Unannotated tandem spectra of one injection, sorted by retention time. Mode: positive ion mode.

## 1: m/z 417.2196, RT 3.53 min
205.0643 = 7, 213.1056 = 7, 339.1867 = 9, 355.1844 = 6, 356.1884 = 8, 357.1935 = 16, 359.2145 = 9, 371.1727 = 100, 372.1794 = 22, 373.1713 = 11, 385.1941 = 34, 399.2086 = 11, 415.2088 = 16, 417.2212 = 41

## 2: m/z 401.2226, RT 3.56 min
95.0571 = 11, 115.9346 = 18, 133.9469 = 8, 145.0787 = 11, 147.0944 = 7, 169.0871 = 9, 339.1817 = 13, 341.2016 = 100, 342.2049 = 26, 343.2142 = 49, 357.1684 = 12, 375.1772 = 22, 399.2071 = 39, 401.2226 = 64

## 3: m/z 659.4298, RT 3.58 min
325.2043 = 8, 327.2182 = 3, 337.1653 = 2, 339.1838 = 16, 340.1856 = 3, 341.1996 = 100, 342.2024 = 21, 343.2150 = 41, 344.2177 = 7, 345.2310 = 3, 355.1779 = 4, 357.1944 = 16, 358.1967 = 4, 359.2106 = 4

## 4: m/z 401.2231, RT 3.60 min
80.9167 = 5, 115.9351 = 8, 133.0771 = 5, 339.1537 = 7, 339.1843 = 14, 340.1841 = 5, 341.1966 = 26, 342.2006 = 13, 343.2158 = 20, 344.2171 = 5, 357.1676 = 5, 359.1936 = 5, 399.2081 = 45, 401.2239 = 100

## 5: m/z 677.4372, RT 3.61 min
325.2061 = 2, 339.1840 = 3, 341.1987 = 30, 342.2027 = 8, 343.2141 = 18, 344.2158 = 4, 345.2209 = 3, 355.1797 = 11, 356.1842 = 6, 357.1953 = 100, 358.1968 = 20, 359.2102 = 15, 360.2148 = 3, 361.2288 = 9

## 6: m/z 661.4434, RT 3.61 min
325.2042 = 7, 327.2251 = 2, 339.1832 = 14, 340.1850 = 5, 341.1991 = 100, 342.2035 = 25, 343.2146 = 52, 344.2178 = 10, 345.2306 = 5, 355.1778 = 2, 357.1942 = 20, 358.1995 = 3, 359.2081 = 4, 361.2256 = 2

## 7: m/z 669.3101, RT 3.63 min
339.1834 = 4, 341.1997 = 36, 342.2026 = 9, 353.1664 = 6, 353.1983 = 9, 355.1822 = 22, 355.2146 = 6, 356.1875 = 3, 357.1944 = 7, 507.2548 = 10, 508.2603 = 3, 622.0291 = 17, 623.0381 = 3, 669.3106 = 100

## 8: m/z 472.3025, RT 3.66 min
152.0472 = 2, 166.0622 = 3, 249.2049 = 5, 251.1869 = 3, 290.2470 = 2, 337.2622 = 8, 341.1967 = 5, 392.3052 = 7, 393.3054 = 3, 408.3024 = 100, 409.3048 = 28, 410.3079 = 5, 457.2793 = 3, 472.3033 = 75

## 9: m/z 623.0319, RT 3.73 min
289.9329 = 5, 331.9436 = 9, 351.9518 = 7, 393.9640 = 18, 413.9703 = 11, 415.9668 = 10, 455.9832 = 15, 457.9798 = 6, 475.9904 = 19, 477.9850 = 34, 540.0041 = 83, 541.0071 = 10, 558.0147 = 29, 623.0322 = 100

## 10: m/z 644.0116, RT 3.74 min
280.2513 = 3, 325.2040 = 58, 326.2075 = 12, 327.1828 = 2, 327.2198 = 34, 328.2215 = 5, 339.1850 = 10, 340.1828 = 4, 341.2007 = 100, 342.2039 = 29, 343.2130 = 11, 502.4946 = 3, 602.0170 = 3, 644.0139 = 7

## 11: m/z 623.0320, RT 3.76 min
289.9314 = 7, 331.9438 = 11, 351.9515 = 9, 393.9635 = 19, 413.9713 = 14, 415.9663 = 12, 455.9830 = 20, 457.9783 = 7, 475.9899 = 20, 477.9856 = 34, 540.0041 = 94, 541.0061 = 11, 558.0151 = 30, 623.0320 = 100

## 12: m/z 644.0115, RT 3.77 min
213.1457 = 2, 231.1582 = 2, 325.2037 = 28, 326.2066 = 8, 327.1846 = 4, 327.2208 = 16, 328.2259 = 3, 329.1929 = 2, 339.1820 = 2, 341.1994 = 100, 342.2017 = 21, 343.2117 = 6, 344.2157 = 2, 644.0030 = 2

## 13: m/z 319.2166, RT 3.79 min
93.0422 = 52, 105.0432 = 62, 107.0594 = 69, 119.0605 = 83, 121.0770 = 43, 131.0621 = 43, 133.0777 = 81, 135.0939 = 41, 145.0793 = 83, 147.0950 = 45, 157.0797 = 60, 159.0957 = 100, 161.1110 = 42, 171.0970 = 62

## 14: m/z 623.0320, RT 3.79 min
289.9313 = 5, 331.9445 = 8, 351.9510 = 6, 393.9643 = 16, 413.9702 = 11, 415.9653 = 9, 455.9828 = 14, 457.9788 = 5, 475.9893 = 17, 477.9851 = 30, 540.0037 = 74, 541.0066 = 9, 558.0148 = 25, 623.0323 = 100

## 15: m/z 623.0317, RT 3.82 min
331.9438 = 8, 351.9519 = 6, 393.9632 = 14, 413.9709 = 10, 415.9664 = 9, 455.9834 = 11, 457.9777 = 4, 475.9899 = 15, 477.9854 = 28, 540.0040 = 75, 541.0076 = 8, 558.0150 = 26, 623.0322 = 100

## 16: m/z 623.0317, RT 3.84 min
289.9319 = 5, 331.9449 = 9, 351.9499 = 7, 393.9641 = 21, 413.9702 = 12, 415.9671 = 11, 455.9830 = 15, 457.9790 = 5, 475.9905 = 17, 477.9850 = 32, 540.0040 = 81, 541.0062 = 10, 558.0149 = 28, 623.0317 = 100

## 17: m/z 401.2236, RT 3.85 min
105.0434 = 1, 107.0590 = 1, 119.0590 = 1, 143.0615 = 1, 145.0776 = 1, 339.1863 = 2, 340.1860 = 1, 341.1986 = 11, 342.2035 = 2, 343.2138 = 3, 344.2190 = 1, 359.2105 = 1, 399.2075 = 4, 401.2231 = 100

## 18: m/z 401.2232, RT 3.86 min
93.0419 = 1, 119.0595 = 1, 123.0551 = 1, 157.0802 = 1, 161.0746 = 1, 161.1111 = 1, 339.1863 = 2, 340.1958 = 1, 341.1996 = 11, 342.1992 = 2, 343.2133 = 3, 359.2145 = 1, 399.2073 = 3, 401.2231 = 100

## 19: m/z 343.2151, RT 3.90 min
93.0406 = 4, 95.0219 = 2, 95.0571 = 3, 105.0421 = 4, 119.0592 = 2, 123.0931 = 2, 133.0786 = 2, 145.0824 = 2, 149.0738 = 3, 157.0821 = 2, 173.1135 = 2, 267.1993 = 2, 341.2008 = 78, 343.2147 = 100

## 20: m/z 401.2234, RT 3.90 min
107.0593 = 3, 115.9341 = 3, 145.0825 = 3, 147.0950 = 4, 279.1114 = 3, 327.1517 = 5, 339.1820 = 8, 340.1913 = 3, 341.1999 = 23, 342.2024 = 8, 343.2157 = 11, 345.1646 = 6, 399.2071 = 13, 401.2229 = 100

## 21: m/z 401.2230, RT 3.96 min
107.0602 = 7, 119.0590 = 9, 131.0641 = 6, 135.0929 = 9, 145.0788 = 6, 173.1143 = 8, 237.0695 = 6, 339.1850 = 7, 341.1989 = 96, 342.2018 = 13, 343.2146 = 39, 357.1730 = 6, 399.2073 = 47, 401.2235 = 100

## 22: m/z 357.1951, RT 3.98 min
119.0616 = 8, 121.0768 = 8, 131.0620 = 9, 147.0957 = 7, 159.0947 = 12, 160.0676 = 6, 187.0948 = 7, 243.1235 = 5, 247.1160 = 13, 257.1409 = 7, 325.1735 = 6, 327.1806 = 6, 355.1793 = 30, 357.1938 = 100

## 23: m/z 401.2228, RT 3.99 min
105.0446 = 5, 117.0454 = 5, 131.0613 = 6, 133.0767 = 5, 145.0776 = 7, 157.0804 = 5, 171.1001 = 6, 339.1834 = 31, 341.1991 = 70, 342.2054 = 8, 343.2151 = 18, 357.1700 = 6, 399.2085 = 40, 401.2232 = 100

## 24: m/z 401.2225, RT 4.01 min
115.9333 = 6, 119.0586 = 8, 123.0561 = 7, 157.0821 = 6, 215.1224 = 7, 279.1179 = 9, 313.1684 = 14, 339.1836 = 14, 341.1993 = 63, 342.2003 = 19, 343.2135 = 19, 359.2097 = 12, 399.2058 = 33, 401.2242 = 100

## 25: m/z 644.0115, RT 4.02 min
325.2037 = 35, 326.2050 = 8, 327.1831 = 5, 327.2208 = 19, 328.2234 = 8, 339.1830 = 10, 340.1834 = 6, 341.1993 = 100, 342.2027 = 24, 343.2130 = 25, 344.2148 = 3, 501.4866 = 3, 520.5027 = 7, 644.0121 = 5

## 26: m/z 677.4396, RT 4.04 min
313.1678 = 10, 339.1843 = 19, 340.1885 = 5, 341.1996 = 100, 342.2026 = 24, 343.2146 = 66, 344.2194 = 14, 355.1787 = 14, 356.1824 = 4, 357.1945 = 39, 358.1996 = 10, 359.2104 = 78, 360.2145 = 17, 361.2260 = 12

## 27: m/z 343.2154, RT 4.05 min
79.0257 = 5, 105.0425 = 7, 107.0585 = 5, 112.9657 = 6, 119.0623 = 7, 130.9769 = 14, 133.0774 = 8, 148.9931 = 6, 159.0965 = 9, 195.0980 = 5, 293.0425 = 8, 307.1457 = 6, 341.1997 = 100, 343.2161 = 83

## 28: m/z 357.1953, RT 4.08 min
149.0360 = 19, 161.0361 = 16, 161.0746 = 12, 187.0909 = 34, 243.1219 = 30, 257.1375 = 22, 311.1512 = 41, 313.1675 = 32, 325.1682 = 100, 326.1715 = 12, 327.1821 = 9, 339.1872 = 20, 355.1797 = 18, 357.1951 = 44

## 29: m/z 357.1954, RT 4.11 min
106.0128 = 9, 145.0401 = 8, 149.0356 = 22, 161.0362 = 26, 161.0727 = 10, 187.0905 = 43, 243.1221 = 28, 257.1381 = 21, 311.1509 = 42, 313.1664 = 24, 325.1681 = 100, 326.1709 = 17, 339.1828 = 19, 357.1953 = 36

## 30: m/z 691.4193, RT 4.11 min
161.0365 = 6, 161.0730 = 10, 187.0910 = 8, 257.1357 = 6, 311.1514 = 5, 313.1667 = 7, 325.1677 = 11, 339.1840 = 7, 340.1909 = 12, 355.1799 = 6, 357.1954 = 100, 358.1984 = 19, 359.2096 = 12, 521.2838 = 9

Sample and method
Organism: Sarcophyton glaucum
Mass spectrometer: maXis
Study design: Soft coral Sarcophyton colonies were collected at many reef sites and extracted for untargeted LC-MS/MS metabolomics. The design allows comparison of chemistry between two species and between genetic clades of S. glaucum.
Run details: material: soft coral tissue, dried; extract: dichloromethane-methanol (1:1); method: C18 reverse phase, ESI positive, maXis; latitude and longitude as deposited: 7.70 N, 134.56 E; genotype: clade F
Title: Sarcophyton coral samples from Palau
